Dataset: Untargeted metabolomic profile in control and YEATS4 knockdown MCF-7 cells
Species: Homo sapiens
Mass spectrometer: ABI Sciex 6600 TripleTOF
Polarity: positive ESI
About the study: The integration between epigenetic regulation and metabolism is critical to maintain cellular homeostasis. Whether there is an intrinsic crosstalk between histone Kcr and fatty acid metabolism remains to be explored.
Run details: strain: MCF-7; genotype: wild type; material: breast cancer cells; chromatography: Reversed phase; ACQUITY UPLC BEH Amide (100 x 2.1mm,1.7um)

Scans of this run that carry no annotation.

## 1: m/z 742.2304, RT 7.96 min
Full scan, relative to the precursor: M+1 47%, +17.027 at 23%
742.2255 (100), 613.1876 (79), 484.1394 (36), 72.0822 (22), 84.0485 (22), 527.2980 (22), 698.4203 (22), 86.0979 (15), 101.0750 (15), 184.0724 (15), 200.1429 (15), 355.0919 (15), 504.3247 (15), 545.9649 (15), 595.1767 (15), 652.0300 (15), 667.2075 (15), 724.2410 (15), 201.0904 (7), 213.8356 (7), 231.2694 (7), 239.0991 (7), 241.0894 (7), 243.1187 (7), 246.1146 (7), 259.1136 (7), 271.1611 (7), 291.1097 (7)

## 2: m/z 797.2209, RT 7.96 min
184.0800 (100), 742.2370 (28), 104.0553 (21), 86.0979 (14), 185.0882 (14), 613.1771 (14), 703.3278 (14), 136.0840 (7), 156.8324 (7), 216.8258 (7), 219.1976 (7), 286.8286 (7), 345.9488 (7), 354.7874 (7), 361.1824 (7), 367.1523 (7), 380.7565 (7), 404.8045 (7), 437.4719 (7), 439.2374 (7), 440.8588 (7), 443.3647 (7), 452.3226 (7), 545.9452 (7), 546.2703 (7), 562.7839 (7), 565.1335 (7), 572.2419 (7)

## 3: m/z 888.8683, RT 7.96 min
387.1729 (100), 886.0676 (99), 316.1214 (88), 886.4316 (58)

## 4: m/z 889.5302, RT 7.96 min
387.1618 (100), 316.1264 (92), 227.0761 (34), 883.4883 (33), 486.2321 (32), 840.4688 (30), 245.0839 (27), 886.7455 (24), 317.1292 (24)

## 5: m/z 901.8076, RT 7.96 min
889.4929 (100), 889.1660 (37), 889.8241 (32)

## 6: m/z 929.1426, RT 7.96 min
896.8304 (100), 901.8162 (100), 896.1530 (80), 896.4896 (80), 902.1370 (60), 72.0834 (40), 425.2278 (40), 492.4217 (40), 559.5978 (40), 709.0568 (40), 738.0733 (40), 755.4279 (40), 785.4240 (40), 804.4590 (40), 813.0640 (40), 852.1370 (40), 901.6728 (40), 902.2510 (40), 902.4579 (40), 230.1188 (20), 272.1479 (20), 275.3381 (20), 325.1707 (20), 326.1039 (20), 338.1591 (20), 342.2548 (20), 345.2538 (20), 352.9897 (20)

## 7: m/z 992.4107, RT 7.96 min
992.4092 (100), 237.0824 (12), 429.1841 (12), 528.2117 (12), 686.3134 (12), 755.4125 (12), 896.4769 (12), 896.8389 (12), 927.1237 (12), 929.0032 (12), 929.2859 (12), 974.4149 (12), 986.3222 (12), 195.9009 (6), 200.1210 (6), 204.0909 (6), 204.8465 (6), 214.0432 (6), 238.7472 (6), 300.1296 (6), 311.1437 (6), 318.3166 (6), 325.1783 (6), 353.7135 (6), 367.1496 (6), 382.3240 (6), 599.0883 (6), 616.8436 (6)

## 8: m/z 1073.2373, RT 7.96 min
1073.2490 (100), 646.1866 (7), 566.2332 (6), 992.3959 (5), 464.1332 (3), 517.1367 (3), 944.1899 (3), 992.5288 (3), 1055.2495 (3), 184.0819 (2), 353.9832 (2), 437.1751 (2), 542.3620 (2), 601.1539 (2), 612.6935 (2), 664.2015 (2), 927.0082 (2), 927.2521 (2), 932.6993 (2), 1053.8257 (2), 1054.0264 (2), 290.3118 (1), 291.7287 (1), 315.1252 (1), 439.3022 (1), 531.5016 (1), 537.5256 (1), 538.1318 (1)

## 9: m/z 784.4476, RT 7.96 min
483.6757 (100), 601.3745 (100), 672.9736 (100), 754.8023 (100), 110.0647 (50), 161.8259 (50), 168.1528 (50), 173.1315 (50), 178.1771 (50), 184.0877 (50), 196.7811 (50), 206.8467 (50), 255.7651 (50), 266.2680 (50), 281.7624 (50), 314.1281 (50), 318.1987 (50), 327.0945 (50), 334.0085 (50), 336.8398 (50), 386.1062 (50), 387.2448 (50), 428.6573 (50), 429.3442 (50), 433.6853 (50), 447.7105 (50), 480.2941 (50), 499.2500 (50)

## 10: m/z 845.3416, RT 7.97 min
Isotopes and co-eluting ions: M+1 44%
180.0919 (100), 845.3446 (8)

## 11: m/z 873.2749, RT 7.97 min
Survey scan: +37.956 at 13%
873.2754 (100), 180.0938 (26), 798.2290 (14), 744.2217 (11), 855.2249 (10), 845.3405 (7), 184.0800 (5), 669.1946 (5), 70.0646 (3), 171.9095 (3), 201.0047 (3), 446.0409 (3), 550.1597 (3), 554.1721 (3), 611.1360 (3), 613.1771 (3), 666.8517 (3), 723.2164 (3), 726.2015 (3), 732.2318 (3), 736.2341 (3), 751.7128 (3), 780.2297 (3), 845.2302 (3), 864.9435 (3), 870.5822 (3), 335.2657 (2), 336.1876 (2)

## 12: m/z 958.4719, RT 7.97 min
958.4683 (100), 873.2712 (16), 873.5329 (12), 184.0838 (9), 326.9166 (6), 333.6516 (6), 381.3134 (6), 657.1395 (6), 798.2488 (6), 844.8788 (6), 846.3910 (6), 850.0952 (6), 866.2253 (6), 873.7904 (6), 909.7808 (6), 913.4469 (6), 933.4935 (6), 954.5391 (6), 501.0006 (3), 505.0351 (3), 508.0241 (3), 510.1169 (3), 525.2604 (3), 529.2684 (3), 534.5062 (3), 536.2296 (3), 537.7341 (3), 538.2264 (3)

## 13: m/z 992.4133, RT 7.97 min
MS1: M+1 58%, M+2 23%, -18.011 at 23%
992.4092 (100), 528.2149 (6), 465.1996 (5), 830.3463 (5), 974.3754 (4), 86.0979 (2), 157.9608 (2), 184.0819 (2), 204.0969 (2), 367.1576 (2), 429.1812 (2), 575.1873 (2), 587.2626 (2), 685.0511 (2), 690.1219 (2), 838.9660 (2), 889.8073 (2), 901.4786 (2), 933.4806 (2), 946.4930 (2), 957.7897 (2), 958.4509 (2), 958.7555 (2), 962.2748 (2), 374.0267 (1), 376.0870 (1), 377.2872 (1), 384.7295 (1)

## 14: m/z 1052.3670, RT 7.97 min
180.0957 (100), 1052.3617 (74), 873.2754 (37), 992.4048 (21), 992.8564 (12), 184.0800 (8), 255.9292 (8), 548.1705 (8), 601.9226 (8), 613.1911 (8), 869.3013 (8), 954.1527 (8), 992.5332 (8), 1037.9907 (8), 1041.5164 (8), 247.0084 (4), 251.2897 (4), 357.2243 (4), 357.8462 (4), 360.8913 (4), 373.1738 (4), 378.9487 (4), 381.0061 (4), 386.9710 (4), 387.8258 (4), 426.6838 (4), 428.0580 (4), 428.3314 (4)

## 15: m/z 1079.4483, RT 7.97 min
184.0819 (100), 1052.3844 (75), 203.8781 (50), 457.1686 (50), 528.2149 (50), 543.1740 (50), 552.2451 (50), 631.3998 (50), 869.1646 (50), 873.2629 (50), 883.9604 (50), 1035.3754 (50), 285.9867 (25), 291.2416 (25), 292.8604 (25), 294.7803 (25), 314.7610 (25), 315.9041 (25), 318.7079 (25), 320.2075 (25), 326.8327 (25), 537.0826 (25), 539.6260 (25), 540.9686 (25), 547.7396 (25), 553.2528 (25), 559.8638 (25), 560.1732 (25)

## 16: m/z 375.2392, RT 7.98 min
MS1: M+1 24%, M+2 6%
375.2422 (100), 100.0798 (83), 169.1052 (48), 117.1063 (32), 228.1826 (23), 58.0674 (10), 246.1871 (8), 187.1125 (7), 60.0829 (5), 82.0658 (5), 84.0807 (5), 85.0538 (5), 127.0942 (5), 152.0798 (5), 316.1610 (5), 110.0616 (3), 129.1095 (3), 155.1244 (3), 183.1201 (3), 211.1128 (3), 271.1423 (3), 288.1675 (3), 298.1628 (3)

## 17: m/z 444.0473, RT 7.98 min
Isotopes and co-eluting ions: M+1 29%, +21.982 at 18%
152.0591 (100), 375.2313 (29), 100.0813 (12), 426.0072 (9), 117.1063 (6), 144.0719 (6), 169.1070 (6), 366.9149 (6), 58.0641 (3), 86.1056 (3), 88.9282 (3), 97.0342 (3), 103.0584 (3), 110.0380 (3), 120.0646 (3), 121.8746 (3), 127.0879 (3), 136.0674 (3), 148.0257 (3), 150.0761 (3), 151.0815 (3), 158.1338 (3), 184.0912 (3), 186.0759 (3), 187.1163 (3), 206.0569 (3), 208.0914 (3), 228.0828 (3)

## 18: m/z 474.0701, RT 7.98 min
182.0927 (100), 376.0866 (100), 152.0729 (67), 184.0798 (67), 376.2392 (67), 394.1138 (67), 46.0693 (33), 97.0314 (33), 105.1087 (33), 127.9528 (33), 159.2083 (33), 164.1744 (33), 168.0105 (33), 175.0820 (33), 212.8418 (33), 221.1158 (33), 231.0533 (33), 232.0199 (33), 235.0287 (33), 264.1118 (33), 305.0995 (33), 314.1327 (33), 317.2339 (33), 342.6783 (33), 345.2639 (33), 351.0828 (33), 353.3537 (33), 364.7510 (33)

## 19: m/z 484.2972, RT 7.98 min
484.2904 (100), 231.0554 (15), 177.0401 (12), 355.0836 (12), 130.0534 (6), 209.0148 (6), 211.0332 (6), 298.0634 (6), 351.2540 (6), 357.7341 (6), 409.1105 (6), 466.2848 (6), 129.0569 (3), 145.0554 (3), 178.1150 (3), 179.0484 (3), 184.0874 (3), 184.9599 (3), 199.0744 (3), 206.0569 (3), 207.8340 (3), 208.0650 (3), 216.0007 (3), 235.0373 (3), 246.0129 (3), 256.1042 (3), 258.7989 (3), 267.1352 (3)

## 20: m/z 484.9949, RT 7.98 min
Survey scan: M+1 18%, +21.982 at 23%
97.0328 (100), 231.0533 (75), 356.0880 (75), 84.0832 (50), 184.0836 (50), 209.0575 (50), 232.0541 (50), 355.0915 (50), 41.9951 (25), 129.1048 (25), 167.1063 (25), 173.0388 (25), 177.0363 (25), 178.0475 (25), 191.0528 (25), 199.0526 (25), 213.0387 (25), 227.0758 (25), 235.0373 (25), 254.8351 (25), 272.0015 (25), 285.1171 (25), 288.1198 (25), 289.0246 (25), 320.1970 (25), 351.2250 (25), 351.9154 (25), 352.2477 (25)

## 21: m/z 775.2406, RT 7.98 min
775.2433 (100), 484.1327 (53), 485.2837 (36), 550.1426 (36), 617.7158 (36), 691.1885 (36), 757.2281 (36), 166.2065 (18), 173.0259 (18), 184.0569 (18), 218.8833 (18), 225.0009 (18), 238.0872 (18), 256.0885 (18), 264.9324 (18), 274.0962 (18), 274.2475 (18), 276.1405 (18), 284.1497 (18), 285.2049 (18), 366.3820 (18), 401.3448 (18), 405.2056 (18), 421.1076 (18), 467.2169 (18), 481.0885 (18), 482.9398 (18), 501.3461 (18)

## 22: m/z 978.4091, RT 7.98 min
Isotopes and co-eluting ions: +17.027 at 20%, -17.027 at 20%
978.3968 (100), 528.2208 (23), 816.3162 (19), 775.0712 (14), 775.2199 (14), 184.0836 (9), 415.1676 (9), 451.1840 (9), 632.2399 (9), 757.2397 (9), 774.8951 (9), 775.3999 (9), 880.4155 (9), 186.0586 (5), 204.0947 (5), 236.2908 (5), 247.8393 (5), 264.2100 (5), 265.8780 (5), 312.2673 (5), 315.3169 (5), 329.7734 (5), 330.1487 (5), 366.1615 (5), 384.1613 (5), 392.2551 (5), 419.2063 (5), 433.0675 (5)

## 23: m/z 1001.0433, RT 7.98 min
997.0400 (100), 978.3748 (80), 184.0779 (60), 275.8534 (40), 775.2355 (40), 965.5198 (40), 996.7826 (40), 174.1183 (20), 194.9262 (20), 204.1007 (20), 237.0648 (20), 261.8078 (20), 305.8462 (20), 356.1145 (20), 366.1534 (20), 375.1442 (20), 483.2703 (20), 507.3015 (20), 520.3273 (20), 528.2208 (20), 545.7640 (20), 546.2139 (20), 551.1418 (20), 563.1201 (20), 572.9373 (20), 704.5761 (20), 772.9990 (20), 774.9030 (20)

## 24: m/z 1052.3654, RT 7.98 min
1052.3650 (100), 180.0917 (87), 873.2744 (25), 47.9608 (13), 201.8003 (13), 670.1066 (13), 709.5950 (13), 775.0712 (13), 978.9068 (13), 997.0533 (13), 1003.5917 (13), 303.1217 (6), 308.0474 (6), 309.8976 (6), 311.0739 (6), 320.2146 (6), 322.2397 (6), 322.8657 (6), 326.9619 (6), 332.3689 (6), 522.2943 (6), 524.8927 (6), 528.1206 (6), 529.1417 (6), 530.7075 (6), 553.2488 (6), 555.8170 (6), 702.2279 (6)

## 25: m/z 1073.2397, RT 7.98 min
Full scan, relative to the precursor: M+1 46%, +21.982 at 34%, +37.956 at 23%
1073.2247 (100), 646.1823 (7), 566.2259 (5), 664.1898 (4), 944.2017 (4), 72.0881 (3), 394.1305 (3), 464.1508 (3), 559.3811 (3), 559.8831 (3), 675.1183 (3), 702.5184 (3), 857.5640 (3), 926.6391 (3), 946.5308 (3), 1052.3513 (3), 1052.9943 (3), 1055.2574 (3), 1057.6418 (3), 277.7309 (1), 284.8134 (1), 287.9051 (1), 288.9696 (1), 289.2922 (1), 518.2585 (1), 524.5321 (1), 529.4877 (1), 535.3506 (1)

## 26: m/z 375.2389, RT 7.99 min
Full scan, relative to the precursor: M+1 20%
375.2422 (100), 100.0798 (42), 117.1079 (27), 169.1016 (23), 228.1784 (18), 58.0674 (9), 246.1981 (7), 187.1144 (6), 84.0819 (6), 60.0818 (5), 127.0911 (4), 316.1660 (3), 129.1064 (3), 257.1286 (2), 82.0645 (2), 152.0764 (2), 110.0616 (2), 102.0593 (1), 183.1239 (1), 195.1205 (1), 298.1628 (1)

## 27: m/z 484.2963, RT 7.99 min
375.2368 (100), 484.2935 (45), 117.1048 (37), 100.0798 (25), 169.1016 (21), 228.1826 (17), 246.1893 (11), 58.0663 (7), 127.0895 (7), 187.1144 (7), 60.0818 (5), 82.0683 (5), 316.1660 (5), 84.0845 (4), 231.0469 (4), 271.1377 (4), 288.1699 (4), 351.2514 (4), 355.0942 (4)

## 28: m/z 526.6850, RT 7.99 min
180.0899 (100), 136.0641 (35), 206.0569 (25), 244.1714 (18), 410.0406 (18), 86.0965 (12), 120.0446 (12), 181.0965 (12), 231.0447 (12), 428.0605 (12), 510.0433 (12), 520.1286 (12), 68.0755 (6), 122.0733 (6), 145.0706 (6), 147.1243 (6), 156.8217 (6), 184.0817 (6), 186.0624 (6), 195.1245 (6), 217.0905 (6), 232.0927 (6), 235.0308 (6), 237.0020 (6), 267.1191 (6), 291.2676 (6), 312.0662 (6), 316.2935 (6)

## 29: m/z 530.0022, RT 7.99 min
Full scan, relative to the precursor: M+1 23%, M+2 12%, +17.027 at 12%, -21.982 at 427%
376.9347 (100), 529.9987 (100), 97.0314 (80), 250.1100 (80), 280.9158 (80), 296.9677 (80), 136.0691 (60), 278.9525 (60), 161.9759 (40), 180.0955 (40), 184.0836 (40), 198.9793 (40), 200.9367 (40), 206.0730 (40), 394.9428 (40), 450.0294 (40), 492.5427 (40), 70.0527 (20), 119.0120 (20), 129.1032 (20), 150.8069 (20), 158.8503 (20), 185.0860 (20), 192.0331 (20), 197.0294 (20), 216.9870 (20), 229.8500 (20), 232.1055 (20)

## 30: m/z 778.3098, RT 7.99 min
70.0621 (100), 72.0834 (100), 86.1004 (100), 102.0550 (100), 171.1546 (100), 185.0765 (100), 447.9390 (100), 502.1929 (100), 746.3425 (100), 229.1304 (50), 238.0742 (50), 240.0951 (50), 242.1224 (50), 243.9738 (50), 244.0945 (50), 249.1175 (50), 268.8400 (50), 279.9980 (50), 284.1687 (50), 293.1342 (50), 294.1505 (50), 311.1780 (50), 315.1947 (50), 363.2173 (50), 388.1464 (50), 393.6508 (50), 394.1612 (50), 415.9353 (50)

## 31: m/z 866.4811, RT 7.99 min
429.2185 (100), 72.0810 (75), 652.3559 (75), 676.3823 (75), 778.3103 (75), 866.4683 (75), 84.0819 (50), 330.1461 (50), 343.1701 (50), 415.2277 (50), 485.2496 (50), 550.2646 (50), 652.0293 (50), 675.7136 (50), 676.0497 (50), 676.7040 (50), 703.7296 (50), 708.7267 (50), 709.0522 (50), 715.8644 (50), 738.4199 (50), 750.1175 (50), 755.4270 (50), 755.7438 (50), 778.0555 (50), 785.1040 (50), 834.2740 (50), 857.7451 (50)

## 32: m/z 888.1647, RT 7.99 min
712.1242 (100), 308.0942 (77), 70.0657 (24), 179.0559 (16), 184.0760 (16), 632.1409 (16), 691.3437 (16), 716.0750 (16), 755.7670 (16), 804.9405 (16), 839.8201 (16), 863.6121 (16), 866.3649 (16), 885.4935 (16), 185.0841 (8), 212.1842 (8), 219.9783 (8), 228.8369 (8), 243.1425 (8), 247.1649 (8), 264.7540 (8), 414.3147 (8), 430.2411 (8), 432.4389 (8), 496.5087 (8), 501.9000 (8), 515.1023 (8), 529.9470 (8)

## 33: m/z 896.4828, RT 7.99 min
712.1130 (100), 198.1218 (33), 198.7870 (33), 199.9200 (33), 245.7705 (33), 277.1363 (33), 286.2407 (33), 291.3420 (33), 297.1396 (33), 305.9764 (33), 308.0918 (33), 322.0783 (33), 401.2660 (33), 415.6917 (33), 432.4185 (33), 456.2490 (33), 495.1693 (33), 518.1337 (33), 603.0292 (33), 620.3348 (33), 626.8624 (33), 635.1586 (33), 639.8246 (33), 667.1813 (33), 669.5175 (33), 690.9520 (33), 700.8916 (33), 766.9505 (33)

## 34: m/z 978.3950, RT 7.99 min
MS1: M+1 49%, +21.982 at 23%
978.3880 (100), 528.2305 (16), 204.0927 (11), 451.1929 (11), 816.3322 (11), 72.0798 (5), 80.0691 (5), 185.9743 (5), 249.7901 (5), 356.1331 (5), 366.1669 (5), 397.1467 (5), 656.9766 (5), 731.3033 (5), 896.4675 (5), 923.9032 (5), 186.1736 (3), 205.9540 (3), 223.7442 (3), 231.1622 (3), 244.1253 (3), 248.0893 (3), 251.1156 (3), 270.7051 (3), 281.0124 (3), 287.7811 (3), 297.8111 (3), 308.3262 (3)

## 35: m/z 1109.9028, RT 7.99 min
1109.8953 (100), 978.3880 (4), 976.6612 (2), 978.2386 (2), 1106.7325 (2), 1107.8970 (2), 184.0798 (1), 369.0446 (1), 475.3384 (1), 761.9536 (1), 864.5251 (1), 872.4232 (1), 881.7880 (1), 894.7557 (1), 902.3934 (1), 978.9068 (1), 985.4120 (1), 1006.7195 (1), 1013.0569 (1), 1073.9615 (1), 1082.0688 (1), 1092.0403 (1), 1095.4379 (1), 1106.0266 (1), 1106.4474 (1), 1106.6110 (1), 1106.9149 (1), 1107.6069 (1)

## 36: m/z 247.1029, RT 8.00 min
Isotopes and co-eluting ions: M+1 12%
136.0676 (100), 148.0738 (5), 84.0486 (3), 119.0444 (3), 190.0889 (3), 230.0784 (3)

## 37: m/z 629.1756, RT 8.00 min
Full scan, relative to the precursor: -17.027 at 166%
136.0676 (100), 148.0670 (60), 538.1385 (60), 297.0795 (40), 426.1209 (40), 530.9965 (40), 64.8902 (20), 94.9922 (20), 95.8970 (20), 110.8460 (20), 129.1065 (20), 184.0782 (20), 279.0515 (20), 280.9846 (20), 288.0701 (20), 292.8051 (20), 307.0767 (20), 308.1070 (20), 315.0330 (20), 346.1920 (20), 351.0833 (20), 355.0708 (20), 363.0438 (20), 363.9521 (20), 375.2509 (20), 378.0356 (20), 384.0848 (20), 387.0956 (20)

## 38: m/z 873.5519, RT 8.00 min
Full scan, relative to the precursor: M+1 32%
873.5455 (100), 181.2216 (5), 231.0493 (5), 789.2927 (5), 789.8218 (5), 867.7980 (5), 136.0807 (3), 204.0949 (3), 219.8369 (3), 220.0933 (3), 240.1456 (3), 243.8073 (3), 245.9427 (3), 254.7121 (3), 255.1384 (3), 265.3126 (3), 276.1666 (3), 297.1837 (3), 301.0215 (3), 306.2301 (3), 324.8211 (3), 373.1902 (3), 381.0748 (3), 423.3405 (3), 426.1238 (3), 438.2484 (3), 457.4903 (3), 463.4282 (3)

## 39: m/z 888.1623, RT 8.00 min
712.1064 (100), 873.8031 (50), 308.1095 (47), 873.5539 (43), 184.0763 (26), 888.1650 (26), 395.6867 (17), 451.9402 (17), 507.2611 (17), 582.1381 (17), 583.0947 (17), 874.1521 (17), 86.1005 (9), 156.8148 (9), 159.0986 (9), 175.1176 (9), 179.0468 (9), 182.0076 (9), 204.0849 (9), 329.7101 (9), 344.1945 (9), 382.0191 (9), 422.7739 (9), 430.2038 (9), 437.7190 (9), 448.7818 (9), 503.0948 (9), 514.2135 (9)

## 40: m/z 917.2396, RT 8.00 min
917.2526 (100), 855.2251 (90), 712.1215 (42), 726.1940 (42), 86.1018 (28), 193.0962 (28), 347.0476 (28), 410.8555 (28), 770.1737 (28), 888.4498 (28), 888.8268 (28), 899.2355 (28), 175.9052 (14), 184.0724 (14), 209.0354 (14), 257.0884 (14), 308.0971 (14), 329.1311 (14), 407.4754 (14), 447.4489 (14), 448.1389 (14), 451.8774 (14), 489.1962 (14), 492.1474 (14), 636.0807 (14), 657.1432 (14), 658.0622 (14), 660.0790 (14)

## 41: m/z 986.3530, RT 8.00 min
986.3445 (100), 184.0839 (17), 204.0949 (17), 687.6286 (17), 810.4855 (17), 873.6328 (17), 917.2398 (17), 207.7715 (8), 240.7470 (8), 259.0933 (8), 294.2666 (8), 307.1703 (8), 327.2140 (8), 329.1464 (8), 341.3922 (8), 409.0088 (8), 418.4419 (8), 428.0436 (8), 442.7909 (8), 452.0089 (8), 655.3719 (8), 678.8270 (8), 709.4088 (8), 726.1638 (8), 746.3205 (8), 747.2691 (8), 758.1035 (8), 762.1874 (8)

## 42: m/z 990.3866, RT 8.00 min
700.5578 (100), 875.8066 (100), 986.3887 (100), 186.0608 (50), 207.2350 (50), 218.7734 (50), 229.8631 (50), 233.2098 (50), 235.2230 (50), 244.9146 (50), 267.7791 (50), 278.1108 (50), 288.8291 (50), 309.1860 (50), 327.8651 (50), 420.1484 (50), 438.0425 (50), 505.3290 (50), 520.1357 (50), 520.7737 (50), 526.1273 (50), 577.3533 (50), 614.3123 (50), 652.1091 (50), 657.3774 (50), 680.7361 (50), 683.0040 (50), 698.3723 (50)

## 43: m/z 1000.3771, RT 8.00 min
1000.3857 (100), 184.0801 (21), 500.7019 (21), 635.1559 (21), 990.1573 (21), 990.3873 (21), 116.8831 (10), 147.0853 (10), 159.1146 (10), 179.0468 (10), 205.7930 (10), 271.1126 (10), 339.2067 (10), 353.4124 (10), 421.7689 (10), 425.8541 (10), 451.0443 (10), 451.2294 (10), 475.9490 (10), 479.3738 (10), 508.6548 (10), 546.7206 (10), 547.8220 (10), 556.3281 (10), 573.6010 (10), 650.7820 (10), 654.1420 (10), 679.7354 (10)

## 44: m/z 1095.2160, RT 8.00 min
1095.2114 (100), 566.2000 (33), 994.5135 (33), 1000.2123 (33), 1000.3813 (33), 1000.5546 (33), 1037.2440 (33), 184.0763 (17), 268.0690 (17), 274.1617 (17), 301.0385 (17), 388.9309 (17), 450.2954 (17), 459.9766 (17), 470.4798 (17), 493.6638 (17), 505.7366 (17), 518.9857 (17), 523.8958 (17), 559.9504 (17), 560.7522 (17), 573.9612 (17), 618.6497 (17), 635.1772 (17), 640.5723 (17), 654.1312 (17), 773.4377 (17), 788.4164 (17)

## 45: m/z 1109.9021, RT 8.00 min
1109.9156 (100), 1095.3044 (5), 1107.1689 (5), 184.0724 (4), 399.8996 (4), 990.2855 (4), 1106.5892 (4), 1106.7435 (4), 1107.9174 (4), 233.8756 (2), 248.1628 (2), 271.2329 (2), 287.7958 (2), 302.1979 (2), 368.7726 (2), 381.2751 (2), 466.3250 (2), 613.1738 (2), 728.6578 (2), 848.9894 (2), 864.1752 (2), 914.1311 (2), 916.5845 (2), 944.1210 (2), 951.6367 (2), 954.1790 (2), 1000.3279 (2), 1000.5457 (2)

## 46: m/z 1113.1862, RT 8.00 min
1113.1908 (100), 1110.0468 (49), 1110.3230 (48), 1110.1965 (42), 1109.9062 (20), 1110.4729 (16), 1109.7611 (4), 1110.6509 (3), 615.2009 (2), 990.2590 (2), 1006.3732 (2), 1063.5521 (2), 1072.2505 (2), 1089.1550 (2), 1107.8612 (2), 1109.6067 (2), 1110.9647 (2), 1111.2177 (2)

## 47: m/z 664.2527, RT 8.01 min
428.0523 (100), 524.0792 (72), 136.0627 (41), 542.0872 (32), 664.2560 (27), 232.0909 (25), 535.2213 (16), 406.1630 (8), 97.0344 (7), 444.1167 (5), 348.0826 (5), 277.1110 (4), 250.1059 (3), 410.0440 (3)

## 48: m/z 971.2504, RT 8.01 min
755.4204 (100), 755.7565 (82), 785.4320 (66), 708.7314 (63), 785.1091 (63), 709.0645 (52), 756.0811 (45), 785.7747 (37), 675.7109 (32), 676.0397 (29), 804.1205 (28), 738.0850 (26), 709.3901 (24), 940.8550 (23), 941.1912 (23), 967.0022 (22), 827.7971 (20), 731.7491 (19), 828.1368 (19), 737.7413 (18), 851.4646 (18), 969.2936 (18), 851.8132 (17), 676.3796 (16), 732.0685 (16), 941.0231 (15), 969.1710 (14), 652.3568 (14)

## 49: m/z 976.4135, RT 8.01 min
976.4166 (100), 974.4196 (63), 971.7891 (42), 971.4212 (38), 971.5482 (26), 971.2941 (20), 971.6752 (17), 708.7314 (10), 785.1091 (10), 974.2968 (10), 974.5380 (10), 755.7565 (8), 785.4557 (8), 974.6784 (8), 184.0782 (6), 709.0682 (6), 755.4204 (6), 941.0360 (6), 974.1695 (6), 180.0977 (4), 181.0948 (4), 362.7199 (4), 428.2821 (4), 464.8512 (4), 556.0132 (4), 690.8903 (4), 738.0696 (4), 756.0887 (4)

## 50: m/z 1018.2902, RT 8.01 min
1018.2943 (100), 976.2893 (2), 976.5352 (2), 974.3011 (2), 976.4254 (2), 976.9305 (2), 1015.3947 (2), 976.6582 (1), 992.2014 (1), 992.8744 (1), 1014.8977 (1), 1015.1440 (1), 44.0507 (1), 110.9689 (1), 184.0782 (1), 249.2798 (1), 258.9508 (1), 336.1335 (1), 346.1790 (1), 391.3626 (1), 405.6816 (1), 597.9332 (1), 613.1947 (1), 614.1939 (1), 657.1252 (1), 674.3271 (1), 721.9435 (1), 727.6946 (1)

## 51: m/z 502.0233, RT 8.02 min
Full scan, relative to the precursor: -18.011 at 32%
97.0315 (100), 227.0866 (18), 258.9258 (13), 372.9700 (13), 178.9527 (9), 209.0658 (9), 387.0096 (9), 489.8520 (9), 120.0647 (4), 132.1357 (4), 167.0356 (4), 176.9897 (4), 184.0666 (4), 209.2446 (4), 231.0620 (4), 231.9152 (4), 236.0620 (4), 242.0745 (4), 242.2845 (4), 242.7222 (4), 243.1230 (4), 243.9806 (4), 244.2089 (4), 244.8155 (4), 245.0354 (4), 245.8016 (4), 246.2160 (4), 257.0815 (4)
